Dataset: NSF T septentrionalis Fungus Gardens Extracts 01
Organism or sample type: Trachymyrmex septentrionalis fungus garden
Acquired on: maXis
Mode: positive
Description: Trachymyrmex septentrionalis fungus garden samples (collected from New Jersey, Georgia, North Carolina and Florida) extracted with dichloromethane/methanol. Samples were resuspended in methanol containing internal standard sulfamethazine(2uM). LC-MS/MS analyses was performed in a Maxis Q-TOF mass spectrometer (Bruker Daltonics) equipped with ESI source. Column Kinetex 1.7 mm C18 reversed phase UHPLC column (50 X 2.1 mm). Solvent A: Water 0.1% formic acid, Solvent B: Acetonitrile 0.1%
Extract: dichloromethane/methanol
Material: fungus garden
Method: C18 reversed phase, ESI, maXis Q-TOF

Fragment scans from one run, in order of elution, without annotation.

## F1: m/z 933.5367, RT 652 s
221.1523 25
291.2135 31
507.2585 24
520.2344 30
591.2571 44
592.2573 82
593.2680 29
609.2609 38
618.2469 70
635.2800 36
638.2626 37
639.2433 58
639.2991 26
655.2283 31
655.2668 42
656.2902 38
657.2438 31
707.2964 37
898.5319 33
915.5170 83
916.5289 100
917.5499 53
920.5957 24
930.6329 45
931.1129 53
931.5223 34
931.5625 38
931.6306 38

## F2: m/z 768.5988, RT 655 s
197.1294 15
256.0746 18
273.2327 14
284.1443 23
284.2263 13
312.1400 28
335.2563 13
350.1912 100
351.2106 15
354.1538 13
368.2014 32
396.2704 19
414.2807 15
424.2713 100
442.2741 16
452.3289 16
480.3317 95
499.3366 23
526.4207 19
554.4130 19
684.5239 16
690.5616 18
707.5144 14
764.6104 14
765.5606 22
765.6104 19
766.5687 23
766.6166 23

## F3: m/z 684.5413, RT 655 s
187.1663 8
221.0448 26
221.0816 8
222.0493 18
234.1944 7
235.1678 8
239.0546 100
241.0599 10
242.0645 8
254.2447 8
257.0663 30
274.1849 7
282.2758 7
283.2181 11
285.1318 9
295.1155 12
313.1243 22
340.1365 9
343.1915 8
356.0648 8
359.0297 14
407.1939 10
409.3827 8
493.3605 7
494.3549 8
503.3492 8
597.9557 7
681.5239 17

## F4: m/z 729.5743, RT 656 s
192.2324 6
199.1488 4
207.0306 4
224.0522 4
245.1553 4
253.1478 4
267.2099 4
309.1062 4
325.1222 3
356.3263 4
369.1546 4
377.3186 4
411.3709 6
418.3498 4
441.4098 3
450.2518 4
473.3337 100
474.3425 40
477.2784 3
487.3150 4
495.3872 4
531.3723 3
537.4682 4
615.5535 3
639.5061 3
693.6217 4
727.4714 5
729.5773 41

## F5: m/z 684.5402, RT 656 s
177.0541 12
185.0461 13
193.0563 14
195.0728 23
199.0926 12
203.0734 11
221.0473 67
222.0513 24
225.1151 12
237.1425 11
239.0561 100
240.0696 15
242.0741 12
246.0515 14
257.0695 12
261.2545 11
269.1401 12
285.0110 14
298.2704 10
309.2772 14
321.0349 11
342.2879 12
391.3392 12
425.2960 12
454.3282 11
616.5252 12
676.4134 12
681.5287 22

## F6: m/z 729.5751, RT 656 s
189.0915 3
190.1613 3
195.1171 4
205.1267 3
214.1266 7
216.1388 5
219.1632 3
238.0962 5
279.2329 3
290.2089 3
306.1379 4
319.2631 3
347.1824 3
403.1126 3
416.6786 4
424.3521 5
451.3490 3
473.3342 100
474.3395 42
475.3486 6
593.4875 3
616.5231 4
626.5592 4
693.4874 3
709.5953 3
727.4785 4
727.5527 4
729.5705 23

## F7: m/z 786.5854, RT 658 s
237.1157 3
241.0350 2
245.1905 2
281.1013 6
318.1290 3
319.1303 3
331.2009 3
336.2568 2
337.1471 3
350.2466 3
446.3049 3
447.3216 3
506.1839 3
527.3730 4
531.2261 2
593.2662 3
604.0117 2
611.3232 3
611.4702 3
672.4345 4
673.4688 3
674.4650 4
675.4700 6
697.9482 2
729.5303 3
784.5705 17
785.0342 3
786.5859 100

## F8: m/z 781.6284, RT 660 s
184.0723 41
217.1238 15
227.1823 9
244.1300 18
246.1475 22
251.1782 8
290.1380 54
291.1382 17
292.1487 24
308.1487 8
316.1174 19
318.1365 27
336.1412 100
337.1534 10
354.1598 16
355.0831 8
367.2513 9
392.2049 21
410.2167 8
433.3107 7
470.3507 10
612.4600 8
656.5547 8
693.9777 12
695.0062 8
777.6454 8
778.5912 11
779.6016 14

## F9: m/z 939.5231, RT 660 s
247.1730 25
314.2725 21
337.0190 20
342.3022 21
515.2433 23
553.2153 56
579.5469 28
584.2360 23
591.3477 22
606.2321 40
609.4564 20
641.2305 34
642.2488 100
643.2396 21
645.2398 51
657.2534 36
671.2479 21
881.6382 20
900.5253 21
917.5425 39
918.5490 42
921.5419 55
922.5158 27
923.5116 25
935.5580 32
936.6013 25
937.5683 56
937.6771 45

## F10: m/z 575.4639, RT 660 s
195.1342 16
197.0647 15
241.2163 13
290.2898 16
297.1678 100
298.1617 9
298.1929 7
300.7568 10
309.0593 8
317.2060 9
375.3041 5
399.1715 9
400.2552 12
427.3447 8
484.5718 5
515.3809 8
518.4531 5
520.4547 6
539.4551 9
541.4351 17
546.4946 5
556.4813 7
572.3715 8
573.3885 7
573.4944 18
575.4717 15

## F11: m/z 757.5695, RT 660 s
218.1729 3
229.1616 4
245.0480 3
258.2333 3
277.0677 4
283.1342 3
299.2361 3
320.2352 3
324.2309 4
343.9584 3
407.2891 3
433.2407 3
467.3714 4
483.3830 3
516.3145 3
645.4338 6
689.4720 3
693.6019 3
695.5486 3
729.5206 3
736.5025 3
737.6012 3
748.4933 3
753.5646 3
754.6230 4
755.5253 4
755.5900 3
757.5711 100

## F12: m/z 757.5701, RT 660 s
203.1266 3
209.0856 3
229.1895 3
233.2241 3
259.2177 3
267.2238 3
331.2742 3
410.3402 3
412.3680 3
422.3453 3
424.3653 4
427.0418 3
427.3584 4
455.2174 3
469.3333 5
509.5557 3
519.1971 3
586.4813 3
645.4453 10
646.4516 9
693.5367 3
711.9622 3
712.9585 4
722.6138 3
723.6361 3
755.5477 5
755.5881 4
757.5713 100

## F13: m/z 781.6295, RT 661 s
184.0748 37
191.1089 8
239.1298 8
244.1331 41
245.1304 9
246.1493 44
272.1267 9
290.1398 34
290.1693 9
306.1472 8
308.1583 15
316.1169 33
318.1322 46
334.1280 12
336.1425 100
337.1476 31
354.1505 10
392.2111 10
411.2793 9
423.3787 8
434.3719 11
632.4164 8
672.4449 10
674.4548 9
694.9748 8
720.6040 10
779.5660 19
779.6358 8

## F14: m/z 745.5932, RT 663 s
241.1061 2
245.2224 4
249.1825 2
252.2665 1
266.9993 1
293.2106 1
305.2397 3
316.2641 1
332.1891 2
354.1651 1
374.3200 1
401.2555 1
453.3320 2
469.2354 1
509.4439 1
523.4438 2
529.3938 1
550.3949 2
613.4516 2
635.5690 1
697.5941 2
701.6002 4
702.6030 7
703.5840 1
707.9949 1
743.5148 2
743.5686 2
745.5936 100

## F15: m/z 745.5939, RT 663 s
194.0880 2
197.0774 2
213.1651 2
235.1739 2
249.1767 3
261.2192 2
262.2283 2
309.2355 2
319.3039 2
335.2589 2
338.3145 2
351.2916 2
414.3670 2
422.3409 3
432.8467 3
547.4112 2
563.3708 2
585.5151 2
673.5809 2
685.5422 2
687.5262 2
689.6565 2
701.6135 12
702.6246 5
703.3506 2
741.5709 2
742.4987 2
745.5954 100

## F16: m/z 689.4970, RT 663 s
171.1159 6
179.0316 9
193.1157 4
197.0822 6
241.0685 15
241.1159 5
266.0883 4
274.0784 6
285.2420 4
297.1296 7
303.0533 4
347.2944 4
379.2012 5
392.2453 4
393.2213 5
420.2747 4
429.3813 8
463.3391 4
577.3744 23
578.3696 4
578.4267 4
579.3794 8
669.1539 4
669.5911 5
686.5112 5
687.5193 8
687.5853 6
689.4941 100

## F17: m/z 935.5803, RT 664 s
231.2078 21
519.2348 17
593.2713 23
608.2441 16
613.2605 21
625.2626 38
637.2816 17
639.2823 100
640.2844 29
641.2863 37
655.2756 37
656.2793 29
656.3128 25
657.2501 23
657.2903 93
658.2927 27
659.2924 22
660.2619 18
871.5803 17
901.5322 22
916.5327 28
917.5586 22
917.6011 26
918.5298 16
918.5671 19
933.5615 56
933.6408 20
935.5815 100

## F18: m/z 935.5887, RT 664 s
279.2297 7
510.2940 7
539.2164 7
544.3649 7
570.3153 7
596.2548 7
608.2501 8
623.2427 11
624.2586 7
639.2805 100
640.2880 14
641.2801 10
654.2628 7
655.2747 17
656.2908 9
657.2877 44
658.3007 31
659.2941 15
693.2930 7
695.3072 11
862.4863 7
915.5253 10
916.5361 7
917.5658 9
918.5722 14
931.5898 11
933.5925 18
935.5850 38

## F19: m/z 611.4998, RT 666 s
175.1466 4
178.0487 4
203.1786 3
214.0802 4
217.1506 4
248.2119 4
253.0718 4
286.2721 3
311.2451 3
317.2452 4
327.2248 5
332.1904 3
333.2028 100
334.2156 9
335.2129 3
336.3178 3
355.0654 3
548.4963 6
559.2310 4
566.9832 3
574.4788 4
596.4837 3
605.4504 4
608.3956 3
608.5154 5
609.2729 6
609.4952 12
611.5052 10

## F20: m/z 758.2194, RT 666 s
207.0301 8
221.0894 19
225.0437 26
226.0435 11
239.0945 28
281.0516 43
282.0497 7
295.0968 7
299.0619 100
300.0622 19
341.0205 23
344.9745 11
355.0719 49
356.0700 20
359.0294 74
360.0308 21
361.0225 25
373.0807 7
415.0362 45
416.0295 9
417.0336 8
429.0872 22
430.0894 14
475.0115 7
478.0008 10
503.1005 11
504.1086 6
755.5730 9

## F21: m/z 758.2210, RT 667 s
225.0448 18
226.0460 8
239.0936 39
240.0928 8
281.0506 35
282.0516 10
285.0190 9
299.0604 100
300.0615 35
301.0576 15
326.9639 11
341.0182 24
342.0163 8
343.0051 8
344.9777 13
355.0685 38
357.0725 11
359.0302 70
360.0277 34
361.0219 14
415.0381 46
416.0360 19
429.0854 26
430.0952 9
431.0876 8
475.0007 8
503.1166 10
504.1068 8

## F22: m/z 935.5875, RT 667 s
317.2527 18
376.1550 14
489.0780 16
501.3258 14
504.2324 16
607.2642 17
608.2593 16
609.2605 18
610.2751 20
625.4413 15
638.2827 19
639.2821 100
640.2809 62
641.2872 24
655.2796 23
656.2734 18
656.3323 15
657.2835 73
658.2902 44
658.3591 14
659.3038 14
697.2675 20
873.5701 14
915.5275 25
918.5765 20
932.5637 16
933.5587 58
933.7198 16

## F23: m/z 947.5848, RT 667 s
175.1063 9
187.0486 17
257.1132 11
261.1241 11
314.1797 11
369.3033 10
397.0837 9
451.2345 10
596.2450 14
609.2607 17
665.4307 11
668.2858 25
669.2909 48
670.2905 25
671.3197 13
711.3006 14
716.5355 9
732.5624 11
779.5837 11
787.5272 9
790.4610 10
889.5472 9
906.5681 10
943.6279 19
944.5842 24
945.6226 24
945.6845 34
947.5940 100

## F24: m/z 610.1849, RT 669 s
221.0877 19
225.0440 10
239.0949 44
241.0978 6
267.0017 22
268.0042 10
268.9806 10
269.9759 6
281.0523 31
285.0094 82
286.0074 18
287.0093 6
299.0624 60
300.0613 15
301.0650 14
303.0170 6
333.2017 22
334.2076 9
344.9741 19
355.0698 100
356.0695 52
357.0689 21
373.0826 13
400.9848 30
401.9903 5
415.0336 16
418.9959 18
419.9943 13

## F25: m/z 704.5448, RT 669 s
189.1252 15
190.1188 48
216.1422 12
227.1750 13
245.1137 16
279.1988 13
284.0242 13
286.1464 61
287.1469 42
304.1542 100
305.1590 15
309.1265 12
322.1639 63
323.1758 27
350.1620 44
388.2846 24
424.1552 15
434.2959 90
435.2924 32
436.2942 15
462.2855 71
480.2949 26
546.4114 29
591.3951 13
592.4249 16
639.5453 15
645.3814 15
701.5635 16

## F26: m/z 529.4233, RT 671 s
235.1593 6
253.1361 7
271.9988 5
277.0745 3
475.4445 3
491.4603 3
493.5175 2
497.3926 61
497.5305 7
497.6934 6
497.8864 2
498.4052 5
498.4594 3
499.4125 6
499.4806 3
501.7574 4
515.4023 3
527.4252 4
529.4196 100

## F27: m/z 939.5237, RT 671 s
355.0806 9
375.2162 4
401.2569 5
488.2097 4
541.2167 5
585.2141 5
586.2186 4
619.2596 4
629.2051 8
640.2996 6
642.2331 4
644.2277 9
657.3079 4
658.2903 4
659.3269 4
661.2260 100
661.2796 6
662.2325 28
663.2313 8
664.2330 5
783.6066 4
833.6422 5
936.5396 6
936.6014 7
937.4971 10
937.5634 15
937.7353 5
939.5217 56

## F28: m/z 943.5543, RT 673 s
220.1779 5
239.0738 5
239.1764 7
265.2123 6
283.0414 6
294.0990 6
318.1746 5
429.3218 5
441.2517 5
511.3708 5
532.3951 6
567.2303 6
589.1863 6
593.2053 5
661.2444 21
662.2396 15
664.2026 4
669.2853 10
670.5145 6
907.7400 5
916.5781 6
930.5619 5
939.5136 13
939.5738 6
940.5511 12
941.5549 8
941.6906 5
943.5592 100

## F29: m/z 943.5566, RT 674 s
189.1591 8
235.2062 6
333.2425 8
374.2850 9
426.3130 7
500.2139 9
517.3522 8
551.1898 7
586.2227 8
610.2330 7
630.2677 7
662.2421 9
669.2873 13
673.2684 6
698.6435 6
712.2939 11
713.3007 16
760.6152 9
774.4526 8
821.5862 7
900.5735 11
908.6760 7
940.6024 12
940.6419 9
941.5407 12
941.6780 13
941.7300 10
943.5562 100

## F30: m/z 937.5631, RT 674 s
221.1922 8
324.1514 8
343.1353 9
381.3092 9
395.2128 8
412.3894 8
611.2674 8
624.2676 8
638.2831 12
639.2719 11
656.2802 12
657.2962 27
658.3096 24
661.2184 9
701.9086 8
815.5599 9
850.5707 13
851.5489 11
885.5758 8
893.5791 9
903.5597 8
919.5585 28
921.5693 9
922.5836 8
934.5889 15
934.6580 8
935.5732 27
937.5721 100

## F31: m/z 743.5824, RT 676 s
219.1399 11
259.0945 9
265.0836 7
267.1415 8
305.1211 10
318.1818 8
333.3198 8
341.3210 8
356.1984 9
357.1487 7
363.3039 9
409.7673 7
433.3091 18
478.0303 9
482.3791 15
484.4132 9
502.4188 9
566.4718 8
599.4892 11
600.4956 10
686.4771 9
699.5934 8
700.5922 12
737.9980 10
739.5323 9
741.3387 8
741.5001 18
743.5747 100

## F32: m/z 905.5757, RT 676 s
279.2304 4
479.2370 5
530.2189 7
539.2279 4
565.2172 4
567.2233 5
589.2482 10
590.2453 13
591.2613 8
592.2649 4
593.2717 9
594.2767 6
609.2521 9
611.2719 5
625.2670 4
627.2451 21
628.2419 12
629.2495 5
631.2187 4
858.5471 4
870.5820 6
885.5515 7
889.5743 4
902.5589 7
903.5658 18
903.6240 18
903.7217 6
905.5757 100

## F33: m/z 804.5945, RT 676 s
184.0737 11
185.1316 10
247.1655 9
322.2464 11
330.2547 11
355.1614 10
367.1523 9
368.2882 9
393.1880 10
447.3477 14
451.3081 9
454.3355 12
478.1086 11
510.3283 11
517.3369 9
519.3752 11
619.4763 17
633.4120 9
634.4535 9
692.4604 13
747.8607 9
750.6089 10
773.5993 14
788.8742 9
801.5191 10
801.6174 14
801.6580 10
804.5996 100

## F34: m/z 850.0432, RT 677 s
192.0099 8
283.0695 6
355.0728 7
371.0980 8
399.2971 6
400.3567 9
462.3686 5
467.4035 6
475.4244 6
495.3207 7
511.2290 8
555.3630 5
608.0374 6
610.4852 5
631.4588 5
708.4562 9
734.5752 5
789.5760 6
789.6091 7
808.0045 100
809.0076 10
809.9996 8
845.6396 8
846.6541 7
847.5015 6
847.6594 19
848.1439 6
848.2369 8

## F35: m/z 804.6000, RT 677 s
228.0980 17
262.2427 11
263.2400 13
311.2540 15
313.2002 13
340.1548 11
355.3153 11
405.3010 11
407.3385 12
409.3315 11
433.3096 12
437.3278 12
469.2428 13
479.3307 11
507.0215 11
509.2397 11
619.4799 12
633.4574 11
635.4774 11
641.5172 14
693.5261 13
743.4690 12
762.4933 16
767.5148 22
772.4872 11
801.5789 18
802.5577 14
804.5955 100

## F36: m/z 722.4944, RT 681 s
411.3661 5
419.2953 4
421.1996 5
439.2123 6
450.2513 6
495.2668 49
496.2722 29
497.2625 9
536.4231 5
551.3351 100
551.8841 7
552.3274 24
553.3330 22
557.2013 5
557.5026 6
607.3909 77
608.3234 4
608.3963 33
609.3997 15
610.2866 4
663.4516 22
664.4578 13
685.4352 96
685.7509 5
686.4507 10
686.7873 4
703.4572 6
720.6775 4

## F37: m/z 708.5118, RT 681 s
179.0737 22
205.1235 11
270.0859 22
347.1576 21
453.3424 8
495.2673 48
496.2693 17
497.2694 10
499.9995 8
551.3281 100
552.3239 11
607.3961 94
608.3814 10
608.4338 5
663.4572 15
664.4602 12
665.4615 12
675.6190 10

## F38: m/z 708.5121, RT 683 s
195.0901 4
288.0056 5
381.2705 3
397.2816 5
409.4087 4
423.3484 4
432.3818 4
439.2043 10
495.2690 42
496.2709 11
551.3293 100
551.5439 4
552.3323 35
553.3354 10
579.3715 4
607.3927 60
608.3928 57
609.3988 10
631.4552 4
652.4256 4
663.4527 22
664.4606 17
667.4016 6
675.5450 4
687.4439 4
705.5629 8
706.5643 6
706.6025 4

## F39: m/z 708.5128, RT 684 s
193.1374 9
197.0908 6
209.2150 5
229.1500 6
270.2318 5
285.1530 6
289.2182 5
365.2576 5
403.2372 5
423.3569 12
440.2225 5
495.2657 43
496.2731 23
501.0307 6
551.3284 78
551.4501 6
552.3334 35
553.3320 10
607.3902 100
607.4865 6
608.3904 29
609.3953 8
663.4534 33
664.4553 7
666.5475 6
704.5761 6
705.5776 7
706.5617 12

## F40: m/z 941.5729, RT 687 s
254.1942 9
277.2142 9
371.0953 9
416.3188 9
429.1466 9
438.1863 9
471.3136 8
483.2401 11
513.2369 8
587.2643 100
588.2653 52
589.2682 23
590.2384 9
609.2677 9
618.2662 13
631.2599 9
643.2134 13
661.2228 20
662.1567 10
662.2224 18
663.2751 43
664.2856 41
866.6400 10
937.7438 8
938.5004 10
938.7878 12
939.5264 25
939.6407 22

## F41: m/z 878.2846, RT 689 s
187.1556 3
205.0602 2
223.0583 5
224.0648 4
225.0812 3
237.0801 100
237.2175 2
238.0787 21
239.0751 13
285.0116 2
299.0582 2
311.0945 10
355.0704 6
385.1363 2
387.1218 2
519.3420 4
571.3723 3
583.2554 2
649.4812 3
748.6508 2
775.6059 2
818.5673 3
821.5798 2
831.6256 2
875.6058 3
875.6801 3
876.4824 2
876.6063 3

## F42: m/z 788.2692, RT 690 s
209.0665 3
223.0599 5
223.0872 3
236.1764 3
237.0788 100
238.0778 11
239.0819 6
240.0913 5
241.0683 4
245.1934 3
261.2208 3
278.0528 3
295.1053 4
311.1045 4
404.3354 3
415.2757 3
416.1797 3
482.3570 3
489.3495 3
503.3069 3
512.3719 3
537.5204 5
597.4466 4
712.9816 3
734.5876 6
785.6442 3
785.8469 4
786.6911 3

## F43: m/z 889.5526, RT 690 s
185.1337 7
230.1475 6
246.1129 6
519.2454 6
551.2268 64
552.2375 20
592.2711 14
593.2716 49
594.2765 19
594.6139 6
595.2890 10
609.2666 9
610.2449 36
611.2509 91
612.2565 32
661.4700 6
686.4910 7
765.5107 6
811.5477 6
869.5503 13
871.5351 11
872.5328 12
886.5817 12
886.6346 12
886.7030 8
887.5613 40
887.6579 15
889.5512 100

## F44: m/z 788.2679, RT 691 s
204.1514 4
223.0621 8
225.0466 5
227.0416 4
237.0784 100
238.0820 14
239.0726 4
240.0959 6
241.0810 3
255.0889 5
301.2417 3
311.1078 4
377.2285 3
420.2833 4
429.0909 4
439.3366 3
475.3255 4
491.3970 4
534.3555 5
573.4797 4
605.2798 3
669.5051 3
685.5079 5
703.5594 5
706.4069 4
731.5782 4
785.5586 6
785.6179 4

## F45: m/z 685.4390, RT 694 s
177.1206 9
205.1079 7
221.0817 8
223.1656 11
239.1663 5
291.2371 8
335.2618 7
353.0590 7
371.2182 7
373.0850 8
409.2596 6
429.0963 8
433.2223 10
443.4739 7
450.3187 6
491.3990 6
498.3780 6
553.3293 6
563.3768 5
563.5107 9
573.3517 5
615.4971 38
647.4633 9
669.2723 8
680.4355 9
683.5211 7
683.5849 8
685.4366 100

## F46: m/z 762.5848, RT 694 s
184.1039 12
222.0773 17
225.0417 13
300.0628 20
330.1436 14
336.2141 23
337.2640 16
348.2480 12
406.2504 18
415.0586 12
422.4229 13
448.3354 24
488.4243 12
495.3513 14
528.3621 15
564.0623 12
605.4614 22
606.4696 22
641.5154 15
650.4656 15
694.5968 100
695.6036 59
699.5148 16
701.6158 12
759.5717 29
760.5715 17
760.6863 16
762.5865 94

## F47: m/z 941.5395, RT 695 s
237.0767 55
239.0902 22
299.0619 31
342.0156 24
355.0739 100
356.0686 58
357.0587 23
359.0305 25
360.0246 27
371.0942 35
415.0392 52
429.0912 49
498.2103 22
514.2366 66
558.2189 80
631.2573 44
643.2464 50
644.2627 43
645.2577 32
663.2891 29
673.2626 35
674.2622 22
815.5463 22
897.5397 27
923.5490 36
924.5274 22
938.6654 30
941.5347 84

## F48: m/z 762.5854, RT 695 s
177.1676 17
225.0438 12
235.2231 14
263.1964 16
281.1508 14
299.0593 18
300.0619 12
332.1875 17
339.3094 21
355.0949 16
359.0236 16
408.2014 14
414.2297 14
492.3396 19
494.3341 36
495.2727 13
606.4663 33
607.4724 43
638.5093 13
650.4747 17
689.5911 16
694.5974 100
695.4567 15
695.5853 42
695.6209 24
746.4985 20
759.5889 32
760.5848 19

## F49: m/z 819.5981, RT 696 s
215.0617 7
229.0738 9
279.1987 5
327.2299 5
362.1737 7
427.3397 9
429.3692 7
468.3508 7
477.0007 7
523.4274 6
526.3724 6
550.3538 9
571.5168 6
617.4710 8
635.5370 6
651.4726 5
676.4218 6
694.5891 13
706.4665 6
758.4708 6
759.3746 5
803.5860 5
816.0417 5
816.6298 14
817.4468 7
817.5804 31
817.6247 22
819.5886 100

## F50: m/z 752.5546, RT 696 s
250.0799 13
269.1445 16
283.2636 22
301.0622 16
323.2064 11
345.2645 10
415.1550 12
468.3736 12
497.3400 12
499.2764 11
510.3761 13
515.3885 10
625.4830 10
689.5380 11
691.4146 10
692.1259 14
694.5994 100
695.5927 53
696.5676 11
696.6309 23
709.9875 14
711.0172 10
721.4847 12
736.6252 15
740.0953 11
749.5822 24
750.4946 19
750.6142 16

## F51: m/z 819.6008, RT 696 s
223.1031 10
294.1029 5
323.1472 5
358.2420 5
393.1683 4
395.2278 4
437.3453 4
497.3664 5
533.2595 4
555.3286 5
557.0080 5
565.2662 4
597.5042 4
599.4823 7
619.4561 5
640.6214 4
687.5630 4
694.5970 6
728.5729 5
757.5491 7
758.5895 4
761.5913 8
763.4902 6
815.6384 5
816.6144 6
817.5757 23
817.6411 7
819.5992 100
